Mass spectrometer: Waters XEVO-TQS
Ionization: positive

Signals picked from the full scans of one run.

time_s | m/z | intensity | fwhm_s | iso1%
9 | 832.882 | 3.0e7 | 34 | -
18 | 737.897 | 3.0e7 | 9 | -
18 | 737.705 | 3.0e7 | 9 | -
19 | 737.769 | 2.8e7 | 10 | -
22 | 536.141 | 2.7e7 | 7 | -
23 | 487.621 | 3.2e7 | 37 | -
24 | 832.690 | 3.0e7 | 13 | -
24 | 832.242 | 2.9e7 | 9 | -
25 | 535.885 | 3.1e7 | 59 | -
25 | 535.949 | 3.0e7 | 41 | -
25 | 686.499 | 2.9e7 | 7 | -
25 | 832.562 | 2.8e7 | 10 | -
26 | 737.961 | 3.0e7 | 8 | -
31 | 737.577 | 2.9e7 | 6 | -
33 | 737.513 | 3.1e7 | 9 | -
33 | 536.077 | 3.0e7 | 43 | -
34 | 760.235 | 3.1e7 | 10 | -
34 | 738.025 | 3.0e7 | 19 | -
34 | 737.897 | 2.8e7 | 9 | -
35 | 694.564 | 3.0e7 | 17 | -
37 | 757.419 | 3.1e7 | 9 | -
37 | 832.498 | 2.9e7 | 11 | -
38 | 833.010 | 3.2e7 | 21 | -
41 | 686.435 | 3.2e7 | 15 | -
41 | 535.757 | 2.9e7 | 14 | -
41 | 612.313 | 2.8e7 | 25 | -
42 | 832.242 | 2.9e7 | 13 | -
42 | 832.434 | 2.8e7 | 5 | -
43 | 734.248 | 3.2e7 | 25 | -
43 | 738.089 | 3.2e7 | 11 | -
45 | 832.946 | 3.3e7 | 49 | -
47 | 833.074 | 2.9e7 | 14 | -
49 | 536.013 | 2.9e7 | 11 | -
50 | 832.562 | 2.8e7 | 6 | -
51 | 535.821 | 3.1e7 | 6 | -
51 | 737.833 | 3.1e7 | 33 | -
55 | 737.705 | 3.0e7 | 11 | -
62 | 832.690 | 2.9e7 | 16 | -
63 | 832.754 | 3.0e7 | 32 | -
64 | 535.949 | 3.2e7 | 15 | -
